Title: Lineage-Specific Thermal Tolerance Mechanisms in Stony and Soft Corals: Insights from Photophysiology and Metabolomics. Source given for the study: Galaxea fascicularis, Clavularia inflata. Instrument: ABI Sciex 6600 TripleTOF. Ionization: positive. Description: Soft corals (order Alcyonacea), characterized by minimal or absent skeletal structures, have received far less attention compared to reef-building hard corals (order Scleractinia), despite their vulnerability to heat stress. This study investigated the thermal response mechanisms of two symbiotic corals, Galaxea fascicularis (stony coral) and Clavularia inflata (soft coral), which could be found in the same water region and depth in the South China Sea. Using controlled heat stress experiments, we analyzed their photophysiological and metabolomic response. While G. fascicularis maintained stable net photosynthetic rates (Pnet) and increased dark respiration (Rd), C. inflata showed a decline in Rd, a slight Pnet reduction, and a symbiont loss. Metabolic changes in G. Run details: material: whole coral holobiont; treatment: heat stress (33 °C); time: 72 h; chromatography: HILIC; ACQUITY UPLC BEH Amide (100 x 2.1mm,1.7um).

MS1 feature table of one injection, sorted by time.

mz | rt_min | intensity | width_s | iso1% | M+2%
164.093 | 5.54 | 2.1e6 | 30 | - | -
181.097 | 5.54 | 1.7e6 | 7 | - | -
102.066 | 5.54 | 1.6e6 | 18 | - | -
186.077 | 5.54 | 1.6e6 | 15 | - | -
83.069 | 5.54 | 1.5e6 | 6 | - | -
315.195 | 5.54 | 1.1e6 | 11 | - | -
165.077 | 5.54 | 9.0e5 | 10 | - | -
172.133 | 5.55 | 8.2e6 | 5 | - | -
108.056 | 5.55 | 3.8e6 | 46 | - | -
95.060 | 5.55 | 2.6e6 | 41 | - | -
147.078 | 5.55 | 2.4e6 | 4 | - | -
127.062 | 5.55 | 1.0e6 | 20 | - | -
162.067 | 5.55 | 8.5e5 | 7 | - | -
365.106 | 5.56 | 1.1e7 | 3 | - | -
212.139 | 5.56 | 3.9e6 | 5 | - | -
381.079 | 5.56 | 2.5e6 | 3 | - | -
245.113 | 5.56 | 2.4e6 | 6 | - | -
150.077 | 5.56 | 1.9e6 | 37 | - | -
234.122 | 5.56 | 1.8e6 | 3 | - | -
75.055 | 5.56 | 1.2e6 | 23 | - | -
115.050 | 5.56 | 1.1e6 | 15 | - | -
122.071 | 5.57 | 5.2e6 | 15 | 14 | -
173.082 | 5.57 | 1.4e6 | 22 | - | -
177.066 | 5.57 | 1.3e6 | 15 | - | -
172.084 | 5.57 | 1.1e6 | 3 | - | -
75.788 | 5.57 | 9.0e5 | 3 | - | -
91.050 | 5.57 | 8.7e5 | 15 | - | -
126.078 | 5.58 | 8.3e6 | 11 | - | -
110.071 | 5.58 | 5.5e6 | 71 | - | -
160.089 | 5.58 | 2.9e6 | 15 | - | -
129.066 | 5.58 | 2.6e6 | 5 | - | -
188.128 | 5.58 | 2.3e6 | 8 | - | -
230.114 | 5.58 | 1.9e6 | 4 | - | -
175.098 | 5.58 | 1.7e6 | 51 | - | -
153.066 | 5.58 | 1.1e6 | 5 | - | -
208.118 | 5.58 | 1.1e6 | 10 | - | -
186.100 | 5.58 | 9.6e5 | 4 | - | -
213.113 | 5.58 | 8.9e5 | 26 | - | -
151.035 | 5.58 | 8.4e5 | 5 | - | -
178.086 | 5.58 | 8.3e5 | 3 | - | -
206.019 | 5.58 | 8.1e5 | 4 | - | -
250.095 | 5.59 | 1.1e7 | 4 | - | -
288.132 | 5.59 | 6.0e6 | 3 | - | -
244.142 | 5.59 | 2.9e6 | 3 | - | -
341.111 | 5.59 | 2.1e6 | 3 | - | -
243.098 | 5.59 | 2.1e6 | 4 | - | -
75.789 | 5.59 | 1.7e6 | 3 | - | -
199.108 | 5.59 | 1.7e6 | 4 | - | -
99.067 | 5.59 | 1.7e6 | 29 | - | -
145.108 | 5.59 | 1.4e6 | 5 | - | -
285.145 | 5.59 | 1.2e6 | 6 | - | -
170.118 | 5.60 | 1.2e7 | 4 | 11 | -
102.091 | 5.60 | 4.5e6 | 9 | - | -
110.060 | 5.60 | 1.4e6 | 20 | - | -
221.993 | 5.60 | 1.4e6 | 5 | - | -
562.374 | 5.60 | 1.0e6 | 6 | - | -
146.165 | 5.60 | 9.1e5 | 6 | - | -
130.061 | 5.60 | 8.4e5 | 13 | - | -
131.129 | 5.61 | 6.1e6 | 15 | - | -
131.082 | 5.61 | 5.8e6 | 21 | 8 | 10
413.173 | 5.61 | 2.2e6 | 4 | - | -
297.185 | 5.61 | 1.9e6 | 5 | - | -
114.103 | 5.61 | 1.8e6 | 17 | - | -
208.100 | 5.61 | 1.6e6 | 3 | - | -
187.144 | 5.61 | 1.3e6 | 6 | - | -
378.927 | 5.61 | 1.0e6 | 12 | - | -
236.035 | 5.61 | 9.2e5 | 3 | - | -
172.097 | 5.61 | 8.7e5 | 5 | - | -
290.219 | 5.61 | 8.3e5 | 3 | - | -
186.113 | 5.63 | 2.6e6 | 10 | - | -
295.154 | 5.63 | 2.3e6 | 7 | - | -
217.155 | 5.63 | 2.2e6 | 4 | - | -
280.950 | 5.63 | 1.1e6 | 16 | - | -
256.106 | 5.64 | 1.2e7 | 3 | 8 | -
201.123 | 5.64 | 5.0e6 | 3 | - | -
239.095 | 5.64 | 9.0e5 | 13 | - | -
627.154 | 5.65 | 6.4e6 | 3 | 24 | 16
200.032 | 5.65 | 2.0e6 | 12 | - | -
198.112 | 5.66 | 7.5e6 | 4 | 13 | 6
118.086 | 5.66 | 6.2e6 | 8 | - | -
182.118 | 5.66 | 4.1e6 | 5 | 10 | -
109.076 | 5.66 | 2.4e6 | 14 | - | -
508.666 | 5.66 | 2.4e6 | 7 | - | -
199.056 | 5.66 | 1.4e6 | 11 | - | -
200.051 | 5.66 | 1.4e6 | 11 | - | -
228.124 | 5.66 | 1.1e6 | 5 | - | -
176.092 | 5.67 | 7.6e6 | 5 | 8 | -
160.106 | 5.67 | 2.0e6 | 9 | - | -
510.664 | 5.67 | 1.3e6 | 7 | - | -
454.698 | 5.68 | 2.3e6 | 7 | - | -
412.765 | 5.68 | 1.9e6 | 8 | - | -
550.677 | 5.68 | 1.3e6 | 7 | - | -
180.872 | 5.68 | 8.9e5 | 9 | - | -
414.763 | 5.68 | 8.6e5 | 7 | - | -
136.940 | 5.68 | 8.2e5 | 4 | - | -
289.139 | 5.69 | 6.4e6 | 5 | 16 | -
232.110 | 5.69 | 5.1e6 | 5 | 16 | 34
452.700 | 5.69 | 4.2e6 | 7 | - | -
96.928 | 5.69 | 2.3e6 | 6 | - | -
316.785 | 5.69 | 2.2e6 | 8 | - | -
372.752 | 5.69 | 1.9e6 | 7 | - | -
590.612 | 5.69 | 1.9e6 | 7 | 27 | 80
606.644 | 5.69 | 9.5e5 | 7 | - | -
468.731 | 5.69 | 8.2e5 | 8 | - | -
314.788 | 5.70 | 6.6e6 | 8 | - | -
370.754 | 5.70 | 4.3e6 | 7 | - | -
177.087 | 5.70 | 4.1e6 | 5 | - | -
90.055 | 5.70 | 1.4e6 | 6 | - | -
293.105 | 5.70 | 1.0e6 | 13 | - | -
215.139 | 5.70 | 1.0e6 | 5 | - | -
135.048 | 5.73 | 7.3e6 | 4 | 9 | -
217.118 | 5.73 | 3.1e6 | 4 | - | -
210.112 | 5.73 | 2.1e6 | 5 | - | -
197.129 | 5.73 | 1.6e6 | 5 | - | -
121.089 | 5.74 | 8.0e6 | 4 | 8 | -
167.083 | 5.74 | 3.7e6 | 4 | - | -
182.058 | 5.74 | 2.1e6 | 6 | - | -
148.076 | 5.74 | 1.9e6 | 5 | - | -
106.066 | 5.74 | 1.2e6 | 4 | - | -
204.042 | 5.74 | 1.1e6 | 3 | - | -
120.081 | 5.75 | 1.6e6 | 6 | - | -
436.726 | 5.75 | 1.1e6 | 11 | - | -
354.780 | 5.75 | 9.4e5 | 11 | - | -
171.076 | 5.76 | 4.2e6 | 17 | - | -
132.066 | 5.76 | 3.6e6 | 7 | - | -
112.062 | 5.76 | 3.6e6 | 5 | - | -
298.813 | 5.76 | 1.3e6 | 11 | - | -
140.093 | 5.76 | 1.2e6 | 38 | - | -
392.906 | 5.76 | 1.1e6 | 13 | - | -
188.103 | 5.76 | 9.4e5 | 3 | - | -
184.133 | 5.77 | 2.6e6 | 5 | - | -
292.139 | 5.77 | 1.8e6 | 3 | - | -
294.929 | 5.77 | 1.2e6 | 7 | - | -
226.119 | 5.78 | 5.0e6 | 3 | - | -
182.118 | 5.78 | 3.3e6 | 5 | - | -
189.123 | 5.78 | 1.9e6 | 3 | - | -
196.097 | 5.78 | 1.3e6 | 5 | - | -
376.929 | 5.79 | 2.0e6 | 17 | 29 | -
170.058 | 5.80 | 1.1e7 | 3 | - | -
133.099 | 5.80 | 8.0e6 | 5 | - | -
163.109 | 5.80 | 2.7e6 | 2 | - | -
190.144 | 5.80 | 1.3e6 | 3 | - | -
360.955 | 5.80 | 9.9e5 | 5 | - | -
102.091 | 5.81 | 1.3e7 | 2 | - | -
179.074 | 5.81 | 4.6e6 | 4 | - | -
278.952 | 5.81 | 4.0e6 | 16 | 24 | -
117.055 | 5.81 | 2.6e6 | 5 | - | -
160.902 | 5.82 | 3.1e6 | 20 | - | -
323.217 | 5.82 | 1.4e6 | 3 | - | -
163.110 | 5.84 | 9.5e6 | 4 | - | -
85.029 | 5.84 | 7.0e6 | 5 | - | -
170.118 | 5.84 | 2.6e6 | 5 | - | -
200.068 | 5.84 | 2.2e6 | 4 | - | -
108.081 | 5.84 | 1.1e6 | 5 | - | -
153.067 | 5.85 | 1.4e6 | 7 | - | -
107.073 | 5.86 | 4.5e6 | 3 | - | -
158.071 | 5.86 | 1.2e6 | 11 | - | -
191.074 | 5.87 | 3.4e6 | 3 | - | -
197.092 | 5.88 | 3.2e6 | 5 | - | -
199.071 | 5.88 | 2.9e6 | 5 | - | -
137.071 | 5.88 | 2.4e6 | 4 | - | -
185.092 | 5.89 | 5.5e6 | 5 | - | -
209.092 | 5.89 | 4.5e6 | 5 | - | -
183.076 | 5.89 | 2.4e6 | 4 | - | -
187.098 | 5.89 | 1.8e6 | 7 | - | -
149.071 | 5.89 | 1.6e6 | 5 | - | -
227.102 | 5.90 | 6.2e6 | 5 | - | -
199.108 | 5.90 | 5.5e6 | 5 | - | -
184.084 | 5.90 | 4.6e6 | 4 | - | -
267.096 | 5.90 | 3.7e6 | 3 | - | -
163.086 | 5.90 | 2.9e6 | 6 | - | -
217.119 | 5.90 | 2.6e6 | 5 | - | -
130.098 | 5.90 | 2.0e6 | 12 | - | -
154.084 | 5.90 | 1.8e6 | 17 | - | -
161.063 | 5.91 | 6.9e6 | 4 | - | -
118.086 | 5.91 | 6.8e6 | 9 | - | -
274.122 | 5.91 | 2.6e6 | 3 | - | -
215.139 | 5.91 | 2.1e6 | 4 | - | -
112.076 | 5.91 | 1.1e6 | 3 | - | -
126.077 | 5.92 | 8.5e6 | 9 | - | -
311.047 | 5.92 | 2.1e6 | 6 | - | -
72.081 | 5.92 | 1.7e6 | 16 | - | -
186.077 | 5.92 | 1.3e6 | 13 | - | -
140.082 | 5.92 | 9.4e5 | 11 | - | -
171.076 | 5.93 | 5.3e6 | 17 | - | -
97.076 | 5.93 | 4.1e6 | 19 | - | -
124.087 | 5.93 | 3.9e6 | 12 | - | -
195.076 | 5.93 | 2.6e6 | 3 | - | -
171.113 | 5.93 | 2.5e6 | 3 | - | -
140.093 | 5.93 | 1.3e6 | 13 | - | -
130.050 | 5.93 | 1.0e6 | 5 | - | -
165.089 | 5.93 | 9.8e5 | 12 | - | -
98.071 | 5.95 | 6.7e6 | 23 | - | -
122.071 | 5.95 | 6.6e6 | 7 | - | -
99.055 | 5.95 | 6.2e6 | 15 | - | -
135.067 | 5.95 | 2.8e6 | 18 | - | -
175.116 | 5.95 | 1.2e6 | 5 | - | -
81.045 | 5.95 | 1.2e6 | 4 | - | -
189.114 | 5.95 | 1.0e6 | 12 | - | -
105.110 | 5.95 | 8.1e5 | 14 | - | -
114.103 | 5.96 | 1.7e6 | 15 | - | -
217.154 | 5.96 | 1.5e6 | 3 | - | -
200.103 | 5.96 | 1.1e6 | 5 | - | -
127.062 | 5.96 | 1.1e6 | 13 | - | -
174.076 | 5.97 | 7.3e6 | 3 | - | -
132.066 | 5.97 | 5.5e6 | 9 | - | -
82.065 | 5.97 | 5.0e6 | 5 | 8 | -
214.144 | 5.97 | 3.8e6 | 5 | - | -
297.185 | 5.97 | 2.4e6 | 7 | - | -
193.120 | 5.97 | 2.2e6 | 15 | - | -
315.195 | 5.97 | 1.3e6 | 4 | - | -
96.045 | 5.97 | 1.3e6 | 17 | - | -
185.082 | 5.97 | 1.3e6 | 12 | - | -
103.050 | 5.97 | 1.3e6 | 8 | - | -
273.156 | 5.97 | 1.2e6 | 5 | - | -
299.201 | 5.97 | 1.2e6 | 3 | - | -
228.146 | 5.97 | 9.8e5 | 5 | - | -
125.025 | 5.97 | 8.5e5 | 6 | - | -
141.077 | 5.97 | 8.3e5 | 10 | - | -
159.113 | 5.98 | 3.9e6 | 7 | 12 | -
76.076 | 5.98 | 3.8e6 | 7 | - | -
413.172 | 5.98 | 2.8e6 | 3 | - | -
188.128 | 5.98 | 1.9e6 | 17 | - | -
182.081 | 5.98 | 1.5e6 | 3 | - | -
160.106 | 5.98 | 1.5e6 | 7 | - | -
173.092 | 5.98 | 1.4e6 | 5 | - | -
85.051 | 5.98 | 1.3e6 | 8 | - | -
178.097 | 5.98 | 9.9e5 | 8 | - | -
505.239 | 5.98 | 9.5e5 | 3 | - | -
110.060 | 5.98 | 8.5e5 | 13 | - | -
121.089 | 5.99 | 2.0e6 | 4 | - | -
99.067 | 5.99 | 1.8e6 | 12 | - | -
154.061 | 5.99 | 1.0e6 | 16 | - | -
171.067 | 5.99 | 9.7e5 | 7 | - | -
126.022 | 5.99 | 8.4e5 | 9 | - | -
138.103 | 5.99 | 8.1e5 | 10 | - | -
365.106 | 6.00 | 6.8e6 | 3 | 15 | -
98.071 | 6.00 | 6.5e6 | 3 | - | -
381.080 | 6.00 | 6.3e6 | 3 | - | -
190.144 | 6.00 | 4.7e6 | 6 | - | -
128.071 | 6.00 | 4.5e6 | 7 | 11 | -
120.056 | 6.00 | 2.5e6 | 15 | - | -
117.066 | 6.00 | 2.4e6 | 7 | - | -
164.093 | 6.00 | 1.9e6 | 13 | - | -
130.086 | 6.00 | 1.8e6 | 6 | - | -
90.055 | 6.00 | 1.6e6 | 5 | - | -
216.124 | 6.00 | 1.2e6 | 7 | - | -
177.077 | 6.00 | 1.1e6 | 11 | - | -
191.074 | 6.00 | 9.0e5 | 3 | - | -
187.073 | 6.00 | 8.1e5 | 7 | - | -
453.101 | 6.00 | 8.0e5 | 5 | - | -
88.051 | 6.00 | 8.0e5 | 10 | - | -
176.118 | 6.00 | 7.9e5 | 12 | - | -
83.060 | 6.01 | 8.4e6 | 21 | - | -
112.062 | 6.01 | 4.3e6 | 14 | - | -
163.071 | 6.01 | 4.0e6 | 3 | - | -
91.050 | 6.01 | 1.4e6 | 9 | - | -
75.055 | 6.01 | 1.4e6 | 12 | - | -
151.035 | 6.01 | 1.1e6 | 7 | - | -
115.050 | 6.01 | 1.1e6 | 12 | - | -
235.129 | 6.01 | 1.0e6 | 4 | - | -
116.046 | 6.01 | 1.0e6 | 8 | - | -
158.071 | 6.01 | 1.0e6 | 7 | - | -
146.071 | 6.01 | 9.4e5 | 7 | - | -
293.105 | 6.01 | 8.6e5 | 9 | - | -
96.056 | 6.02 | 4.2e6 | 7 | - | -
275.124 | 6.02 | 4.1e6 | 4 | - | -
87.055 | 6.02 | 3.3e6 | 17 | - | -
359.181 | 6.02 | 2.9e6 | 5 | 20 | -
134.071 | 6.02 | 2.5e6 | 16 | - | -
160.108 | 6.02 | 2.5e6 | 3 | - | -
113.071 | 6.02 | 2.4e6 | 46 | - | -
114.066 | 6.02 | 1.7e6 | 12 | - | -
303.192 | 6.02 | 1.6e6 | 3 | - | -
123.067 | 6.02 | 1.5e6 | 14 | - | -
126.066 | 6.02 | 1.5e6 | 12 | - | -
130.061 | 6.02 | 1.1e6 | 7 | - | -
473.213 | 6.02 | 1.0e6 | 4 | - | -
208.118 | 6.02 | 9.7e5 | 8 | - | -
162.066 | 6.02 | 8.8e5 | 13 | - | -
126.078 | 6.03 | 9.1e6 | 11 | 6 | -
99.055 | 6.03 | 6.8e6 | 7 | - | -
122.071 | 6.03 | 6.7e6 | 6 | 9 | -
100.051 | 6.03 | 5.0e6 | 11 | - | -
108.056 | 6.03 | 4.3e6 | 7 | - | -
84.056 | 6.03 | 4.2e6 | 57 | - | -
117.066 | 6.03 | 3.9e6 | 3 | - | -
74.060 | 6.03 | 3.4e6 | 136 | - | -
95.061 | 6.03 | 2.9e6 | 32 | - | -
176.092 | 6.03 | 2.8e6 | 15 | - | -
161.082 | 6.03 | 2.1e6 | 17 | - | -
150.078 | 6.03 | 1.9e6 | 16 | - | -
116.071 | 6.03 | 1.8e6 | 11 | - | -
127.073 | 6.03 | 1.7e6 | 10 | - | -
175.108 | 6.03 | 1.7e6 | 3 | - | -
173.082 | 6.03 | 1.7e6 | 13 | - | -
166.052 | 6.03 | 1.6e6 | 11 | - | -
138.066 | 6.03 | 1.6e6 | 18 | - | -
175.098 | 6.03 | 1.5e6 | 13 | - | -
112.087 | 6.03 | 1.4e6 | 14 | - | -
200.093 | 6.03 | 1.4e6 | 13 | - | -
102.066 | 6.03 | 1.3e6 | 12 | - | -
152.082 | 6.03 | 1.1e6 | 13 | - | -
73.076 | 6.03 | 9.8e5 | 9 | - | -
153.077 | 6.03 | 9.8e5 | 10 | - | -
165.077 | 6.03 | 9.1e5 | 11 | - | -
159.121 | 6.03 | 8.8e5 | 9 | - | -
154.073 | 6.03 | 8.8e5 | 7 | - | -
84.045 | 6.03 | 8.1e5 | 6 | - | -
83.060 | 6.04 | 7.3e6 | 7 | - | -
186.112 | 6.04 | 3.6e6 | 5 | - | -
204.087 | 6.04 | 1.7e6 | 3 | - | -
97.040 | 6.04 | 1.2e6 | 13 | - | -
190.119 | 6.04 | 1.2e6 | 12 | - | -
170.092 | 6.04 | 8.5e5 | 7 | - | -
177.087 | 6.06 | 8.9e6 | 4 | - | -
111.055 | 6.06 | 3.2e6 | 13 | - | -
250.129 | 6.06 | 2.1e6 | 5 | - | -
144.077 | 6.06 | 2.0e6 | 3 | - | -
216.098 | 6.06 | 1.2e6 | 6 | - | -
166.097 | 6.06 | 1.1e6 | 11 | - | -
104.107 | 6.07 | 1.3e7 | 9 | - | -
229.155 | 6.07 | 1.1e7 | 3 | 15 | -
98.071 | 6.07 | 6.0e6 | 4 | - | -
170.118 | 6.07 | 5.6e6 | 4 | - | -
222.134 | 6.07 | 4.5e6 | 4 | - | -
124.087 | 6.07 | 3.5e6 | 11 | - | -
204.123 | 6.07 | 2.9e6 | 5 | - | -
240.063 | 6.07 | 2.4e6 | 3 | - | -
159.067 | 6.07 | 1.3e6 | 12 | - | -
158.081 | 6.07 | 1.2e6 | 13 | - | -
123.092 | 6.07 | 1.1e6 | 13 | - | -
226.109 | 6.07 | 9.6e5 | 7 | - | -
144.928 | 6.07 | 9.6e5 | 13 | - | -
151.098 | 6.07 | 9.5e5 | 11 | - | -
88.022 | 6.07 | 9.3e5 | 6 | - | -
160.046 | 6.07 | 9.0e5 | 9 | - | -
184.097 | 6.08 | 5.5e6 | 3 | - | -
142.086 | 6.08 | 4.6e6 | 3 | - | -
129.055 | 6.08 | 1.7e6 | 3 | - | -
156.102 | 6.08 | 1.7e6 | 3 | - | -
165.114 | 6.08 | 8.8e5 | 11 | - | -
317.134 | 6.09 | 1.9e6 | 3 | - | -
286.064 | 6.09 | 1.9e6 | 2 | - | -
328.074 | 6.09 | 1.6e6 | 3 | - | -
237.146 | 6.09 | 1.4e6 | 3 | - | -
180.978 | 6.09 | 1.3e6 | 5 | - | -
213.113 | 6.09 | 8.2e5 | 10 | - | -
246.071 | 6.10 | 3.5e6 | 3 | - | -
206.139 | 6.10 | 3.0e6 | 3 | - | -
86.060 | 6.10 | 2.9e6 | 3 | - | -
196.097 | 6.10 | 2.5e6 | 4 | - | -
172.133 | 6.10 | 1.4e6 | 4 | - | -
258.131 | 6.10 | 1.4e6 | 3 | - | -
104.071 | 6.11 | 3.8e6 | 3 | - | -
304.175 | 6.11 | 1.7e6 | 3 | - | -
189.123 | 6.11 | 1.6e6 | 3 | - | -
327.004 | 6.11 | 1.0e6 | 3 | - | -
182.079 | 6.12 | 5.6e6 | 7 | - | -
223.019 | 6.12 | 2.8e6 | 4 | - | -
245.001 | 6.12 | 2.8e6 | 3 | - | -
132.077 | 6.12 | 1.7e6 | 8 | - | -
214.105 | 6.12 | 1.5e6 | 9 | - | -
390.958 | 6.12 | 9.4e5 | 3 | - | -
184.133 | 6.13 | 3.8e6 | 4 | - | -
516.974 | 6.13 | 1.4e6 | 12 | - | -
352.968 | 6.13 | 1.1e6 | 39 | - | -
330.009 | 6.13 | 8.1e5 | 9 | - | -
241.155 | 6.14 | 1.2e7 | 5 | 12 | -
168.946 | 6.14 | 9.8e6 | 10 | - | -
344.984 | 6.14 | 2.7e6 | 11 | - | -
411.010 | 6.14 | 2.0e6 | 12 | - | -
420.867 | 6.14 | 1.8e6 | 8 | - | -
276.914 | 6.14 | 1.3e6 | 9 | - | -
1050.148 | 6.14 | 1.0e6 | 7 | - | -
976.667 | 6.15 | 1.2e7 | 7 | - | -
674.806 | 6.15 | 1.0e7 | 7 | - | -
837.723 | 6.15 | 8.5e6 | 7 | 12 | -
822.741 | 6.15 | 7.0e6 | 7 | - | -
208.938 | 6.15 | 5.8e6 | 9 | - | -
826.739 | 6.15 | 5.4e6 | 7 | - | -
129.957 | 6.15 | 5.3e6 | 8 | - | -
923.685 | 6.15 | 4.8e6 | 7 | - | -
943.689 | 6.15 | 4.7e6 | 7 | - | -
77.969 | 6.15 | 4.2e6 | 7 | - | -
636.793 | 6.15 | 3.9e6 | 7 | - | -
912.694 | 6.15 | 3.8e6 | 7 | - | -
1029.649 | 6.15 | 3.6e6 | 8 | 23 | -
965.676 | 6.15 | 3.1e6 | 7 | - | -
866.730 | 6.15 | 2.9e6 | 7 | - | -
712.259 | 6.15 | 2.3e6 | 7 | - | -
804.732 | 6.15 | 2.2e6 | 7 | - | -
1188.597 | 6.15 | 2.0e6 | 7 | - | -
921.712 | 6.15 | 1.9e6 | 7 | - | -
1122.626 | 6.15 | 1.8e6 | 8 | 74 | -
818.223 | 6.15 | 1.8e6 | 6 | - | -
73.197 | 6.15 | 1.7e6 | 7 | - | -
838.226 | 6.15 | 1.6e6 | 6 | 60 | -
844.724 | 6.15 | 1.6e6 | 8 | - | -
782.775 | 6.15 | 1.5e6 | 7 | - | -
